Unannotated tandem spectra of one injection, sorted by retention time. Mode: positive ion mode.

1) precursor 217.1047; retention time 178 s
217.1048; I=100
156.1787; I=21
199.1095; I=14
138.1381; I=14
137.0621; I=10
133.9246; I=8
119.0808; I=5

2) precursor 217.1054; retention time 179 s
217.1026; I=100
174.1824; I=32
98.0735; I=19
133.1047; I=15
199.1152; I=14
198.1866; I=13
181.1613; I=9

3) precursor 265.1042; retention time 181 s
265.1024; I=100
203.0992; I=14
263.1234; I=13
157.1012; I=10
191.9902; I=9
235.1635; I=8
123.0804; I=7
260.9783; I=4

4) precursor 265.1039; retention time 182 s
265.1037; I=100
179.0284; I=15
171.1405; I=15
243.1315; I=14
232.1194; I=13
131.0736; I=12
121.1014; I=11
147.1217; I=10
165.0694; I=10
214.9940; I=10
156.9938; I=10
197.0279; I=9
182.0723; I=8

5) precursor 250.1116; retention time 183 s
182.0469; I=100
250.1136; I=74
131.0789; I=10
123.1214; I=9
167.0164; I=9
149.1010; I=9
129.0746; I=8
183.0515; I=7
167.9129; I=7
147.0802; I=7
134.0493; I=6
222.1855; I=5
177.1238; I=5

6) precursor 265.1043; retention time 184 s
265.1069; I=100
252.9592; I=17
151.0715; I=17
153.0070; I=12
201.1288; I=12
263.1555; I=10
133.0980; I=9
229.0733; I=9
79.0538; I=8
231.0963; I=8
203.1837; I=7
161.0923; I=7

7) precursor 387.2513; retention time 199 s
369.2423; I=100
323.2363; I=59
385.2337; I=29
351.2337; I=23
97.0645; I=23
370.2439; I=20
133.1006; I=11
109.0640; I=10
145.1028; I=9
131.0842; I=9
119.0849; I=8
121.1004; I=8
147.1153; I=8
324.2352; I=8
209.1345; I=7
205.1577; I=7
159.1155; I=7
123.0814; I=6
213.1295; I=6
352.2325; I=5
161.0987; I=5
157.1001; I=5
143.0851; I=5
199.1457; I=5
187.1471; I=4
185.1306; I=4
265.1851; I=4
371.2500; I=4

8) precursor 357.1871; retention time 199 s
357.1880; I=100
355.2447; I=13
355.1685; I=3
322.7627; I=2
113.0595; I=2
238.2879; I=2
121.0996; I=2
175.1280; I=1
195.0753; I=1
291.2376; I=1
235.1236; I=1
83.0863; I=1
97.0616; I=1
340.1923; I=1
187.0568; I=1
202.1163; I=1
181.1229; I=1
295.0074; I=1
161.0567; I=1
250.9592; I=1
279.2428; I=1
153.1304; I=1
264.0183; I=1
320.2921; I=1
299.1840; I=1
355.0980; I=1
355.3195; I=1

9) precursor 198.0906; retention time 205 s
198.0891; I=100
168.0773; I=20
155.0734; I=16
174.9683; I=15
154.0680; I=14
128.0655; I=12
137.0971; I=12
141.0701; I=12
170.0954; I=11
83.0849; I=10
184.0801; I=10
169.1563; I=10
181.0650; I=8
95.0500; I=7
81.0704; I=7
115.0514; I=7
195.9164; I=7
104.0476; I=6
95.0853; I=6

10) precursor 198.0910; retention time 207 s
198.0929; I=100
154.0663; I=14
124.0400; I=13
135.9668; I=13
123.0790; I=12
114.9730; I=10
167.0734; I=7

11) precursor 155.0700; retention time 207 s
155.0713; I=100
127.0730; I=27
95.0493; I=22
96.0497; I=13
82.0395; I=12
90.9385; I=12
131.9746; I=12

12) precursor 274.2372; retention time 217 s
212.2028; I=100
246.2425; I=11
184.2072; I=6
213.2058; I=6
274.2396; I=5
214.2068; I=5
157.0948; I=5
129.0739; I=5
209.0240; I=4
181.1135; I=2

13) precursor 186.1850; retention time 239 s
186.1876; I=100
117.9797; I=17
118.9669; I=15
146.9664; I=10
109.0272; I=9
143.9132; I=8
141.9620; I=8
119.9756; I=5

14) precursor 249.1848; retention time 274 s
249.1841; I=100
193.1237; I=50
137.0581; I=8
173.9739; I=5
138.0560; I=4
207.1167; I=4
83.0461; I=2

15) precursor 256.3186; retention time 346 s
256.3180; I=100
116.1327; I=6
88.0985; I=6
83.1021; I=3
117.1304; I=3
144.1685; I=3
195.2209; I=3
125.1231; I=2

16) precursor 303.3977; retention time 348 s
81.0680; I=100
95.1267; I=31
81.1039; I=31
121.1526; I=22
91.0930; I=21
93.1101; I=20
119.1357; I=18
109.1475; I=17
79.0875; I=16
131.1412; I=15
121.1166; I=14
133.1581; I=14
105.1144; I=13
107.1309; I=11
173.2069; I=11
123.1313; I=11
135.1731; I=10
159.1832; I=10
97.1063; I=10
149.1971; I=9
145.1640; I=9
137.1526; I=8
95.0889; I=8
147.1799; I=7
187.2304; I=7
83.0822; I=5
117.1203; I=5
191.2236; I=5

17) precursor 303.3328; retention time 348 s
81.0509; I=100
303.3328; I=64
95.1057; I=38
83.1020; I=35
81.0867; I=34
121.1275; I=27
123.1063; I=23
91.0734; I=20
93.0895; I=20
119.1100; I=19
133.1292; I=18
97.1220; I=18
135.1460; I=17
105.0927; I=17
285.3186; I=15
109.1237; I=15
95.0689; I=15
107.1082; I=15
79.0700; I=14
145.1320; I=13
131.1122; I=13
137.1243; I=12
121.0903; I=12
173.1707; I=11
163.1833; I=10
149.1630; I=9
123.1428; I=9
135.1082; I=9

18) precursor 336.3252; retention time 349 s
224.1763; I=100
336.3259; I=71
195.1301; I=17
150.1230; I=11
194.1216; I=9
225.1778; I=9
152.1374; I=8

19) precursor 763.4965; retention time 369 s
761.4987; I=100
763.4966; I=63
760.4919; I=16
759.4875; I=16
255.2312; I=11
143.1068; I=5
703.4971; I=4
311.2951; I=4
171.1369; I=3
227.1995; I=2

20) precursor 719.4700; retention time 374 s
717.4767; I=100
719.4707; I=78
227.2003; I=30
171.1372; I=30
311.2922; I=4
319.1359; I=3
716.4669; I=3
659.4730; I=2
172.1377; I=2
228.2046; I=2

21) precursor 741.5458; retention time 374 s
311.2946; I=100
227.2005; I=27
171.1368; I=21
312.2960; I=20
133.0854; I=7
681.5173; I=7
177.1128; I=6
89.0600; I=5
369.2985; I=5
228.2032; I=4
682.5216; I=4
172.1414; I=3
443.3730; I=2

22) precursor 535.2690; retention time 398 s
535.2708; I=100
435.2567; I=14
447.2178; I=13
405.2039; I=12
507.2737; I=11
419.2218; I=10
311.2969; I=10
448.2226; I=8
404.2015; I=7
375.1583; I=7
433.2032; I=7
406.2103; I=7
283.2637; I=6
389.1762; I=6
448.2560; I=5
390.1786; I=4
434.1961; I=4
436.2567; I=4
461.2286; I=4
463.2897; I=4
417.2068; I=4
391.1760; I=4
418.1722; I=4
457.3608; I=3
508.2811; I=3
506.2338; I=3
312.2961; I=3
462.2366; I=3

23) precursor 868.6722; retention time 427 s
868.6722; I=100
227.1998; I=50
255.2352; I=9
199.1671; I=7
283.2624; I=6
228.2039; I=6
145.1018; I=5
256.2318; I=4
171.1409; I=3
181.1021; I=3
79.0519; I=3
866.5818; I=3
865.5623; I=3
161.1310; I=3
117.0876; I=3
149.1322; I=2
129.0682; I=2
864.5750; I=2
147.1206; I=2
315.2608; I=2
253.1952; I=2
864.6346; I=2
93.0690; I=2
131.0811; I=2
78.8729; I=2
175.1199; I=2
509.4050; I=2
648.5132; I=2

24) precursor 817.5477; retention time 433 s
817.5458; I=100
815.5497; I=35
311.2969; I=7
514.4689; I=2
227.2023; I=2
535.2736; I=2
119.0867; I=2
814.5815; I=2
137.1310; I=2
453.4381; I=2
813.5723; I=2
121.1015; I=2
109.1017; I=1
454.4498; I=1
634.5093; I=1
214.1386; I=1
117.0904; I=1
272.1862; I=1
349.2586; I=1
368.3067; I=1
574.4927; I=1
95.0872; I=1
763.5834; I=1
283.2627; I=1
813.4275; I=1
107.0904; I=1
163.1520; I=1
601.4092; I=1

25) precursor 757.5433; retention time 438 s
757.5442; I=100
227.2002; I=7
228.2039; I=4
753.5924; I=2
754.5945; I=1
557.3678; I=1
229.2073; I=1

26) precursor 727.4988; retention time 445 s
727.4975; I=100
501.3047; I=19
227.1994; I=12
502.3071; I=6
309.2775; I=5
413.2534; I=4
311.2948; I=4
473.2712; I=3
109.0991; I=3
81.0691; I=3
310.2823; I=3
319.1363; I=2
725.5214; I=2
443.2957; I=2
529.3284; I=2
427.4321; I=2
457.2747; I=2
385.2207; I=2
95.0864; I=2
428.4360; I=2
228.2055; I=1
312.3038; I=1
199.1670; I=1
723.5347; I=1
171.1353; I=1
323.2605; I=1
427.3395; I=1
255.2238; I=1

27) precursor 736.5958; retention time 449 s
736.5944; I=100
227.2005; I=40
367.3540; I=10
228.2046; I=8
143.1055; I=3
368.3585; I=2
171.1375; I=1
283.2646; I=1
311.3065; I=1
199.1688; I=1
255.2374; I=1
117.0896; I=1
133.0851; I=1
309.2823; I=1
184.0734; I=1
733.4978; I=1

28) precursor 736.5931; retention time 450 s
736.5946; I=100
227.2000; I=33
228.2034; I=6
311.2960; I=2
367.3587; I=2
199.1704; I=2
255.2322; I=2
283.2631; I=2
143.1077; I=1
171.1393; I=1
156.1032; I=1
175.1302; I=1
309.2847; I=1
312.2976; I=1
359.2851; I=1
95.0867; I=1
256.2372; I=1

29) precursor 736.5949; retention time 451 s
736.5931; I=100
227.1999; I=36
143.1053; I=8
228.2024; I=7
311.2969; I=6
255.2303; I=3
199.1680; I=2
171.1388; I=2
733.4918; I=2
367.3611; I=2
283.2612; I=1
133.0866; I=1
734.4905; I=1
368.3642; I=1
117.0923; I=1
175.1316; I=1
307.2545; I=1
133.1022; I=1
187.1510; I=1
348.8554; I=1

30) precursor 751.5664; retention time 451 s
227.2005; I=100
228.2032; I=17
199.1681; I=16
255.2312; I=13
171.1382; I=5
283.2648; I=4
359.2808; I=2
200.1686; I=2

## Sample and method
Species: Homo sapiens
Mass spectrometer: maXis
Sample: method: maXis QTOF LC-MS
Title: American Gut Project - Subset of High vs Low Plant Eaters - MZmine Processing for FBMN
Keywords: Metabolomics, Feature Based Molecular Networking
